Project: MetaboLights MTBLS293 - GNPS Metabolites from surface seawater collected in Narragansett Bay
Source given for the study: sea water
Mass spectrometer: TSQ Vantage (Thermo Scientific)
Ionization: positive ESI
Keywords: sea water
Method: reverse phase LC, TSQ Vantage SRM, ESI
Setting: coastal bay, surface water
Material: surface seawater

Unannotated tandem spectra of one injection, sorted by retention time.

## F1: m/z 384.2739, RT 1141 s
[117.0690,7]
[158.1976,2]
[160.1879,6]
[171.9942,4]
[185.1535,7]
[188.0298,11]
[191.0955,6]
[203.1989,3]
[218.1436,2]
[222.0869,4]
[226.1147,6]
[226.8752,4]
[233.1576,7]
[234.0208,27]
[237.1678,7]
[259.2944,6]
[264.1718,16]
[265.3111,4]
[282.2386,31]
[299.3136,13]
[300.2532,100]
[303.2886,7]
[314.1282,9]
[318.3406,25]
[322.0297,6]
[325.2088,18]
[331.3040,4]
[332.3111,5]
[341.2062,3]
[343.9179,8]
[349.2934,8]
[350.0758,16]
[357.1389,6]
[361.2804,3]
[367.1653,23]
[376.7793,3]

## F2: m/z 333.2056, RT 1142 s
[137.1715,2]
[145.0527,3]
[147.0332,2]
[154.9935,2]
[161.1090,3]
[169.0322,2]
[171.1389,3]
[185.1075,3]
[187.1164,5]
[189.0436,5]
[190.9976,2]
[197.1447,4]
[199.0952,2]
[201.1721,11]
[203.1606,3]
[204.9648,2]
[211.0944,2]
[213.1538,2]
[215.0224,10]
[217.0473,4]
[218.9931,3]
[227.0249,3]
[231.1787,3]
[233.2212,2]
[241.1074,3]
[251.1958,6]
[261.1242,5]
[263.1160,2]
[269.1623,7]
[273.1802,6]
[279.2147,9]
[287.2718,8]
[291.9416,2]
[297.0984,40]
[315.0798,100]
[316.1157,4]

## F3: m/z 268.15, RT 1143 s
[143.1124,2]
[165.8985,2]
[185.0491,2]
[196.0697,3]
[212.1756,7]
[221.8978,4]
[223.0047,100]
[226.1548,2]
[226.7957,5]
[231.9900,1]
[245.0330,4]
[250.2916,19]
[251.1552,5]
[256.2347,1]

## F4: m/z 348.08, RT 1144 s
[118.8378,1]
[136.1659,1]
[148.1714,2]
[149.0821,2]
[177.0435,3]
[188.0863,5]
[201.2301,2]
[208.9613,7]
[210.9075,2]
[223.9485,1]
[227.8335,1]
[237.2278,2]
[239.1736,2]
[242.0190,4]
[248.0359,1]
[249.1782,2]
[254.1398,2]
[264.1172,2]
[265.3257,4]
[266.1408,5]
[270.2220,2]
[284.1998,1]
[287.2906,4]
[289.2591,3]
[290.0327,1]
[299.1716,3]
[306.3017,1]
[307.0640,100]
[311.1396,4]
[312.1406,6]
[313.2605,3]
[315.2292,4]
[316.2583,1]
[329.1194,23]
[330.1636,17]
[343.1941,1]

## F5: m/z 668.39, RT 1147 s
[209.9610,3]
[217.1395,14]
[233.0712,9]
[235.1609,23]
[309.0577,17]
[319.1151,6]
[319.7878,3]
[327.1846,100]
[341.2170,10]
[372.0027,15]
[411.1182,6]
[440.4816,7]
[444.9514,2]
[446.8968,10]
[471.1794,18]
[488.4363,41]
[488.9869,9]
[506.8701,4]
[513.4695,14]
[514.2067,72]
[530.7336,9]
[540.2162,11]
[566.2798,18]
[594.2358,7]
[599.4528,2]
[622.1339,10]
[631.1977,8]
[633.1363,43]
[649.2335,25]
[650.0834,1]

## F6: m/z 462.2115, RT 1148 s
[151.1954,14]
[210.1937,17]
[211.2180,15]
[221.0648,28]
[241.1292,16]
[268.2901,16]
[291.0000,3]
[299.1123,9]
[301.2314,24]
[302.8333,3]
[307.2154,48]
[309.2094,9]
[310.2814,16]
[315.1547,39]
[320.8583,10]
[324.8582,21]
[328.1076,10]
[329.8114,23]
[344.1196,13]
[348.8467,35]
[350.9928,85]
[351.8528,100]
[359.9791,22]
[368.9388,10]
[402.2082,76]
[406.4744,40]
[415.2162,10]
[416.3465,56]
[419.1542,58]
[420.8726,76]
[425.2939,22]
[427.2110,44]
[435.1083,15]
[443.3319,17]
[444.0074,89]
[453.0336,11]

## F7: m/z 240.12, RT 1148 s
[93.9938,35]
[95.0301,30]
[130.0428,6]
[148.0362,9]
[152.0864,14]
[177.0367,6]
[178.2175,24]
[190.2112,9]
[194.8714,8]
[195.8821,7]
[198.1172,5]
[198.8333,2]
[208.1278,8]
[212.1325,29]
[217.0902,59]
[223.0523,100]
[225.2629,37]
[226.1306,5]

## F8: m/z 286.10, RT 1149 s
[141.0247,6]
[145.1115,5]
[153.1559,11]
[157.1290,7]
[160.1299,5]
[161.0111,18]
[173.2136,6]
[174.0316,10]
[174.9390,18]
[177.0099,32]
[181.1446,13]
[183.9915,10]
[185.2347,11]
[187.1341,6]
[190.1424,12]
[196.0642,58]
[203.8990,11]
[210.0918,37]
[212.2536,8]
[227.1484,25]
[229.2363,14]
[230.1255,12]
[232.1930,7]
[233.0143,32]
[237.2217,18]
[239.0813,8]
[240.9480,15]
[242.1396,100]
[243.1583,23]
[244.2510,24]
[244.9054,10]
[254.2459,15]
[255.2007,11]
[265.1156,6]
[268.1725,40]
[269.0183,95]

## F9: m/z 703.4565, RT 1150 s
[215.1671,11]
[245.1840,37]
[281.1158,28]
[291.2524,8]
[312.1549,8]
[326.7838,12]
[327.3337,13]
[330.3126,10]
[341.1639,8]
[343.1377,17]
[345.2857,7]
[364.1436,9]
[376.1970,8]
[393.2517,8]
[402.7400,24]
[407.1975,12]
[417.2585,10]
[425.3799,9]
[431.1166,12]
[480.9267,27]
[483.3223,39]
[509.1862,11]
[547.6533,9]
[548.6757,7]
[549.2367,42]
[560.2000,8]
[561.3282,8]
[611.3433,60]
[621.6964,14]
[639.2593,52]
[653.4412,13]
[665.4385,12]
[666.9919,44]
[667.6111,9]
[671.4140,100]
[685.6123,25]

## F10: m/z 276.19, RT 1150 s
[138.0833,1]
[145.0950,22]
[162.0260,4]
[190.2030,6]
[209.9565,9]
[211.0000,1]
[215.0263,4]
[216.2629,23]
[220.2078,6]
[223.1775,18]
[225.7465,15]
[233.1931,6]
[234.2351,22]
[234.9223,100]
[235.8919,4]
[248.1170,19]
[254.9595,17]
[258.0739,74]
[258.8400,18]
[262.1176,3]
[263.8232,19]
[266.8691,22]

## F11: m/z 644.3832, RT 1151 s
[189.0452,9]
[260.2144,7]
[285.2899,9]
[303.1575,21]
[394.3026,30]
[396.1637,16]
[414.3481,19]
[420.8138,14]
[421.9197,13]
[423.1961,23]
[445.3752,11]
[446.9425,100]
[460.8688,12]
[465.0903,27]
[584.5388,7]
[586.5834,4]
[598.4427,9]
[606.7820,9]
[609.1245,84]
[615.5808,23]
[626.2467,17]
[626.8234,90]

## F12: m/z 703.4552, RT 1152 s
[203.1129,22]
[220.9614,11]
[222.2585,65]
[248.2426,23]
[259.9416,14]
[278.1082,14]
[281.0983,83]
[282.2216,15]
[327.9495,25]
[342.1348,15]
[343.1184,37]
[372.3826,10]
[395.3123,52]
[401.3615,23]
[413.0307,17]
[440.1916,76]
[460.4869,41]
[479.8380,47]
[483.3593,24]
[505.9921,65]
[510.7897,15]
[519.3802,14]
[538.9489,63]
[550.3917,36]
[558.3716,19]
[580.2498,48]
[583.3416,37]
[612.5091,38]
[614.5905,54]
[622.0463,26]
[640.2777,27]
[654.4985,73]
[666.3091,35]
[672.2796,83]
[672.7962,50]
[686.6697,100]

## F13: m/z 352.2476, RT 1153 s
[140.9734,1]
[142.9813,2]
[185.2038,2]
[197.0399,2]
[203.1481,1]
[209.1524,7]
[211.0060,1]
[215.0718,5]
[217.2150,1]
[223.2304,1]
[225.2301,3]
[227.0502,7]
[233.2268,3]
[242.0928,5]
[243.3082,2]
[245.0671,10]
[252.1606,1]
[263.1532,22]
[271.2574,1]
[279.2099,1]
[281.1636,16]
[297.1722,3]
[299.2411,36]
[307.2560,2]
[316.1288,2]
[317.0909,100]
[334.0431,7]
[335.2203,10]

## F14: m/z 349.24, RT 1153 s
[127.1189,3]
[140.9325,2]
[148.9928,5]
[153.0807,3]
[159.1466,2]
[167.1777,2]
[173.0657,3]
[179.0715,2]
[183.1752,2]
[187.2037,3]
[199.0152,5]
[209.0494,4]
[215.2119,3]
[231.2505,2]
[238.2197,2]
[239.0521,7]
[243.1913,5]
[249.1904,3]
[253.2406,7]
[264.0801,4]
[268.3269,3]
[271.0909,5]
[277.1702,3]
[281.1861,14]
[295.0964,3]
[299.1441,65]
[303.2716,4]
[305.3607,3]
[307.0290,3]
[308.1185,9]
[313.3341,21]
[317.1245,26]
[320.8445,4]
[331.1291,100]
[331.7956,7]
[339.7361,2]

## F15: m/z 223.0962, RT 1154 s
[99.9460,12]
[142.8467,3]
[165.1179,5]
[175.1866,1]
[176.9381,21]
[177.9445,29]
[178.9484,100]
[181.0455,1]
[183.9437,4]
[193.1747,2]
[197.0305,1]
[203.9476,3]
[207.0866,8]

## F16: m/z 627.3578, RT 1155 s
[207.0434,5]
[302.9036,17]
[311.1196,17]
[316.8939,21]
[375.4565,10]
[387.2558,28]
[405.0833,4]
[410.1494,21]
[423.0882,29]
[447.5093,24]
[455.1771,17]
[470.4148,29]
[495.0688,27]
[499.3622,9]
[517.0681,47]
[535.3523,19]
[553.0188,25]
[553.9108,14]
[567.5546,10]
[568.5432,6]
[572.6600,20]
[582.9815,37]
[585.6891,8]
[589.1931,10]
[591.5897,15]
[599.5891,17]
[600.8896,8]
[608.8627,100]
[609.5051,11]

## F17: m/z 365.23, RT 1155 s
[112.9938,7]
[179.0857,5]
[193.0930,4]
[197.0672,4]
[207.1862,6]
[222.9844,11]
[225.2643,9]
[240.9745,4]
[243.1273,19]
[245.0847,20]
[253.1579,9]
[254.0849,3]
[259.2131,4]
[263.1472,4]
[265.9543,5]
[273.1245,6]
[278.3231,3]
[279.1722,3]
[289.0813,3]
[291.2772,5]
[293.0538,16]
[294.0879,6]
[297.2089,17]
[298.9648,3]
[315.1877,100]
[319.1389,5]
[323.1276,4]
[324.0418,17]
[329.2037,10]
[333.1252,55]
[337.2084,5]
[347.2067,90]
[348.0611,6]
[350.4181,6]
[352.7922,3]
[365.2355,8]

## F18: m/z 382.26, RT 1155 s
[179.0833,4]
[202.1491,16]
[233.1318,10]
[255.2884,16]
[256.3143,25]
[269.0346,28]
[282.9818,22]
[297.0917,40]
[305.2496,8]
[309.1491,21]
[311.6631,14]
[315.2985,21]
[326.0016,40]
[331.9198,30]
[332.6918,8]
[344.0006,32]
[347.2502,27]
[350.1196,30]
[358.9486,10]
[364.3842,53]
[365.1324,100]

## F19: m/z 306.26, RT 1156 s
[138.8459,1]
[144.9743,5]
[188.9592,8]
[195.2370,2]
[207.0417,3]
[211.9827,1]
[216.7734,3]
[218.2024,1]
[218.9903,1]
[233.0152,100]
[247.0470,2]
[250.7886,11]
[260.2188,3]
[260.9470,1]
[264.2708,1]
[265.0385,2]
[269.7469,1]
[273.9745,1]
[274.9963,1]
[287.9797,5]
[288.9591,75]
[297.0773,3]

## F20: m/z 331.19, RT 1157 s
[104.9646,1]
[128.9965,2]
[174.9800,4]
[185.1488,3]
[187.0735,11]
[189.1110,2]
[193.1587,1]
[195.1971,3]
[199.1084,5]
[200.9349,5]
[203.0849,1]
[205.0771,1]
[207.0528,1]
[211.0509,3]
[216.9779,3]
[220.2466,2]
[229.1643,3]
[233.2564,2]
[235.2219,2]
[239.1703,2]
[243.2413,2]
[249.1980,5]
[259.2628,1]
[261.1652,1]
[263.0340,3]
[267.1512,10]
[269.2847,5]
[271.2527,7]
[275.0117,2]
[277.2230,6]
[281.1521,6]
[285.0944,4]
[295.1886,31]
[299.1860,12]
[303.3107,3]
[313.1159,100]

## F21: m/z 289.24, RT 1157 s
[95.1201,3]
[123.0549,13]
[127.1269,9]
[131.0271,3]
[146.1483,6]
[149.1935,5]
[152.9221,8]
[157.0333,3]
[160.8195,9]
[163.0808,8]
[167.0442,4]
[177.1336,4]
[185.1019,15]
[189.1083,17]
[190.1101,4]
[196.8024,15]
[199.0628,5]
[204.8891,25]
[211.1229,52]
[213.2713,8]
[215.2047,4]
[216.1116,3]
[221.0657,5]
[227.0492,24]
[230.2590,7]
[231.0668,12]
[232.9555,12]
[243.2251,7]
[243.8359,6]
[246.3073,8]
[247.1613,80]
[247.9426,100]
[253.1767,27]
[256.9083,10]
[271.0388,84]
[275.1706,8]

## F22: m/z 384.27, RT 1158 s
[117.0719,2]
[129.1061,5]
[133.1344,3]
[143.0468,4]
[145.1364,9]
[148.9978,3]
[159.1704,2]
[171.0504,3]
[173.0334,6]
[183.0630,12]
[187.1175,26]
[197.2508,5]
[201.1491,68]
[230.9896,2]
[233.1453,19]
[239.1929,8]
[253.3058,2]
[255.2925,4]
[263.0765,17]
[270.0014,3]
[281.1953,31]
[288.1522,2]
[299.1942,100]
[313.2905,6]
[317.0607,44]
[317.9102,4]
[323.2368,4]
[328.0158,2]
[331.2415,23]
[339.0351,7]
[348.6689,2]
[349.2164,11]
[350.2340,2]
[366.3932,6]
[367.0765,3]
[371.1434,4]

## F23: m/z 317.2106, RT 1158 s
[105.1362,1]
[112.9491,1]
[116.9905,1]
[129.0634,1]
[137.0896,1]
[145.1218,2]
[159.0772,1]
[170.9842,3]
[183.2354,1]
[187.0086,16]
[188.7905,2]
[195.1004,1]
[197.1328,4]
[199.1859,2]
[201.1543,2]
[203.1661,5]
[209.2548,1]
[215.1011,5]
[217.1846,1]
[223.2195,1]
[225.2283,3]
[229.1312,2]
[239.1111,2]
[242.9112,1]
[245.2507,3]
[253.1805,4]
[255.2173,1]
[257.1661,3]
[261.0387,2]
[263.1812,11]
[271.2208,4]
[281.1691,19]
[299.1132,100]

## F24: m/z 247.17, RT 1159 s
[78.9104,1]
[83.0000,2]
[105.0809,2]
[106.9551,2]
[116.8711,2]
[119.0786,5]
[123.1358,4]
[124.1033,4]
[131.0070,10]
[132.9809,17]
[140.8436,4]
[145.0947,34]
[147.0127,7]
[154.9735,4]
[156.1532,1]
[160.9635,4]
[169.0835,3]
[171.0299,2]
[173.0011,7]
[175.1289,2]
[176.8943,2]
[178.8723,2]
[179.9372,2]
[185.1940,14]
[187.1236,26]
[191.1296,2]
[197.0869,2]
[199.1179,1]
[201.0851,23]
[202.9296,1]
[204.8297,3]
[211.0671,43]
[226.7407,4]
[229.0840,100]
[232.2111,2]
[237.7369,2]

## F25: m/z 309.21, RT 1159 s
[115.0525,1]
[135.1467,1]
[175.1748,1]
[179.2102,2]
[197.8486,1]
[220.8999,1]
[225.1626,2]
[227.1404,2]
[235.2383,5]
[245.1730,1]
[249.2040,4]
[251.1934,2]
[263.2598,2]
[265.2969,1]
[266.9567,2]
[273.0771,9]
[281.0954,2]
[289.0197,3]
[291.2226,100]
[292.1621,6]

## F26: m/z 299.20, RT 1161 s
[108.9494,3]
[129.1210,3]
[133.0821,3]
[134.9823,3]
[142.8842,2]
[145.1313,6]
[147.1397,4]
[157.1891,4]
[159.1096,3]
[170.9622,9]
[175.1274,2]
[181.0620,3]
[183.2127,3]
[185.0337,8]
[195.1397,4]
[197.1861,13]
[201.0944,3]
[211.1566,9]
[215.1464,5]
[221.1131,13]
[223.1038,3]
[227.0964,2]
[229.0850,4]
[231.1738,3]
[235.2059,7]
[236.9283,7]
[239.0924,19]
[243.0202,2]
[253.1685,37]
[255.1362,3]
[257.2014,5]
[263.1249,58]
[271.1275,12]
[281.1308,100]
[281.9361,5]
[289.7820,3]

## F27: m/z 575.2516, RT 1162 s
[172.9913,6]
[182.0422,1]
[183.0759,2]
[210.9770,2]
[227.2162,3]
[239.2678,31]
[257.2374,25]
[275.3423,2]
[277.3062,2]
[329.2419,2]
[331.2422,32]
[343.3533,3]
[346.9978,2]
[349.2645,54]
[373.1560,1]
[375.1563,1]
[395.0075,9]
[409.1089,13]
[439.1805,2]
[441.3927,3]
[443.0951,2]
[457.2384,4]
[465.0262,1]
[493.3622,2]
[501.2406,1]
[502.1938,2]
[513.5326,2]
[529.0294,8]
[539.3406,3]
[542.8347,3]
[547.1943,1]
[557.1980,100]
[565.8926,2]

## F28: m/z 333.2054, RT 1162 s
[109.0882,6]
[114.1019,5]
[135.0006,2]
[135.9837,1]
[138.0738,1]
[170.1620,3]
[181.2179,2]
[184.0586,3]
[186.1998,1]
[187.0595,4]
[188.0610,4]
[201.1828,3]
[202.1741,6]
[205.1226,11]
[206.2530,11]
[214.0331,2]
[215.0621,1]
[220.1156,3]
[224.2691,8]
[226.1248,2]
[242.0892,6]
[255.0717,2]
[256.1986,6]
[258.2351,2]
[259.0306,1]
[262.2688,7]
[266.1614,5]
[267.0847,2]
[272.2690,3]
[273.1435,3]
[275.1328,3]
[288.8936,14]
[289.7007,6]
[298.2106,14]
[316.1862,100]
[317.1617,4]

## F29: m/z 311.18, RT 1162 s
[135.0638,1]
[151.1183,1]
[165.0540,2]
[175.0344,1]
[181.0573,1]
[237.0161,34]
[254.9989,46]
[260.8513,1]
[264.8141,1]
[265.3264,2]
[270.0907,2]
[275.1738,3]
[292.9815,100]
[296.2301,1]
[297.1112,2]
[302.3022,4]

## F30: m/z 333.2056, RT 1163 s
[108.9997,11]
[113.0865,8]
[135.0248,2]
[137.1800,1]
[143.0068,1]
[151.0953,2]
[155.1537,1]
[161.0611,3]
[165.1384,2]
[169.1746,4]
[181.1027,2]
[183.1602,3]
[187.0523,6]
[193.1634,3]
[201.1297,10]
[203.0183,3]
[205.1265,22]
[207.1224,3]
[213.1102,3]
[219.0283,2]
[223.1360,3]
[225.0557,2]
[229.2251,1]
[235.1737,2]
[237.1421,1]
[241.1226,1]
[243.1696,5]
[248.7675,1]
[251.0705,7]
[255.2542,2]
[261.1748,3]
[275.2250,1]
[279.1352,8]
[288.3176,1]
[297.2346,32]
[315.1602,100]

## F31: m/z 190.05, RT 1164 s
[96.0425,1]
[130.0690,2]
[145.0827,4]
[147.0856,5]
[147.8321,12]
[149.0549,100]
[156.8719,1]
[157.8736,2]
[168.9135,7]
[171.1208,3]
[172.0159,2]
[173.0688,11]

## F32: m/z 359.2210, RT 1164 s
[108.9622,6]
[109.8792,5]
[120.0628,1]
[133.0106,2]
[145.1564,6]
[146.1731,5]
[153.1515,1]
[161.0386,8]
[162.1429,3]
[163.1217,2]
[164.1106,1]
[170.8709,2]
[179.0035,3]
[180.0480,1]
[185.2193,1]
[187.1362,1]
[188.1997,4]
[188.9197,11]
[190.0590,9]
[197.0534,3]
[197.9791,2]
[204.0005,2]
[208.1452,1]
[220.9430,2]
[230.8980,1]
[240.0044,1]
[260.1306,1]
[268.0093,1]
[277.3427,1]
[278.2197,2]
[306.2073,1]
[318.9595,8]
[323.7267,4]
[337.0007,2]
[341.2244,25]
[342.1474,100]

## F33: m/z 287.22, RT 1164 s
[139.0982,1]
[141.1007,5]
[157.1979,1]
[158.9805,12]
[171.0320,1]
[173.0981,3]
[185.0791,2]
[192.1363,1]
[193.1269,3]
[219.2731,1]
[225.9059,2]
[227.1870,6]
[229.0848,11]
[233.2381,1]
[237.2197,1]
[241.0827,5]
[242.1796,2]
[243.1575,3]
[245.1745,7]
[245.7983,11]
[251.1234,27]
[254.9242,2]
[259.0640,4]
[259.9239,1]
[263.8022,2]
[269.0268,100]
[269.9529,5]

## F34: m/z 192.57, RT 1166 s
[119.0417,13]
[119.8727,1]
[133.9500,1]
[147.0647,4]
[148.0667,2]
[149.9176,16]
[150.8318,25]
[151.8615,100]
[156.1334,6]
[164.0547,1]
[168.9525,1]
[171.9344,23]
[174.0925,30]
[176.1894,3]

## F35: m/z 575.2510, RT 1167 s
[182.9702,2]
[185.2056,1]
[185.9704,1]
[189.2411,2]
[195.0990,2]
[240.1515,9]
[257.1716,21]
[258.2386,11]
[319.0547,2]
[319.9483,1]
[321.1855,4]
[331.1046,8]
[332.2152,22]
[343.0268,1]
[346.1137,1]
[349.2531,28]
[350.2456,23]
[356.1355,3]
[383.1536,1]
[395.0351,10]
[396.0163,11]
[408.9555,3]
[409.6736,3]
[410.4219,5]
[440.1136,1]
[467.2048,4]
[472.2010,2]
[478.2328,3]
[482.0509,2]
[504.0643,2]
[521.1990,1]
[541.0610,1]
[557.2383,53]
[558.1976,100]

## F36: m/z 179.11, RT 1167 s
[56.9033,94]
[82.9526,2]
[87.8886,5]
[88.9302,11]
[94.9641,8]
[99.0263,5]
[109.1100,1]
[123.1244,4]
[123.9048,5]
[133.0322,5]
[133.9924,3]
[137.0432,4]
[137.9669,14]
[149.9708,14]
[150.9480,100]
[161.1520,55]
[161.9309,3]
[164.1203,3]

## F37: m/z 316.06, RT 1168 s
[115.0315,11]
[135.9444,12]
[149.0527,21]
[159.9324,23]
[161.0293,16]
[168.0110,16]
[173.2263,38]
[185.2203,60]
[196.2350,21]
[203.0592,51]
[206.9914,15]
[207.9610,13]
[220.9514,17]
[228.1659,18]
[230.0644,34]
[231.0514,37]
[232.0109,27]
[241.1505,41]
[242.2570,25]
[245.2649,19]
[250.1166,29]
[252.1452,13]
[256.0536,14]
[258.0974,62]
[261.9402,62]
[271.1257,64]
[273.2178,34]
[279.1369,30]
[281.1357,54]
[292.9661,24]
[297.1985,27]
[297.8671,26]
[298.7906,51]
[299.3224,15]
[301.2518,37]
[307.2017,100]

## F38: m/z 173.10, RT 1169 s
[91.0043,1]
[94.9294,60]
[105.0768,2]
[116.0927,1]
[116.8793,2]
[129.0014,8]
[130.0519,4]
[131.0288,12]
[131.9508,33]
[143.0168,19]
[143.9895,1]
[145.0193,100]
[151.9610,3]
[154.9561,15]
[158.0269,5]
[161.0901,2]

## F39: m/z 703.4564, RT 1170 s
[201.0476,4]
[207.1387,3]
[208.9140,5]
[221.2301,53]
[247.2723,21]
[253.2074,6]
[261.1949,4]
[269.3019,11]
[281.1428,39]
[286.1958,4]
[293.2531,6]
[351.3868,9]
[392.2339,15]
[403.2826,11]
[422.2240,17]
[431.3571,8]
[439.5176,11]
[469.2498,13]
[470.8579,3]
[483.2498,12]
[515.1829,26]
[519.1573,33]
[533.3245,7]
[549.2353,31]
[555.2779,6]
[557.7486,4]
[567.1185,4]
[593.1951,4]
[611.2014,13]
[612.3287,9]
[639.2579,6]
[639.8561,14]
[643.3049,9]
[671.2988,100]
[684.6802,11]
[685.3826,22]

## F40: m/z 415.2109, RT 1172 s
[116.9200,5]
[118.9964,100]
[126.9989,7]
[128.0729,1]
[133.1747,22]
[145.0220,2]
[150.9483,6]
[183.2365,3]
[187.0720,1]
[211.1575,1]
[227.1408,2]
[247.0780,4]
[251.2510,3]
[258.9696,2]
[274.9099,2]
[276.9590,15]
[279.0004,11]
[295.0721,43]
[297.0700,2]
[316.3441,1]
[316.9755,1]
[324.9802,2]
[333.3063,2]
[337.3844,2]
[345.2724,6]
[354.2853,1]
[356.1162,1]
[357.2501,1]
[369.3049,2]
[369.9558,1]
[374.2070,2]
[379.1972,4]
[386.8959,8]
[397.0413,30]
[397.8861,3]
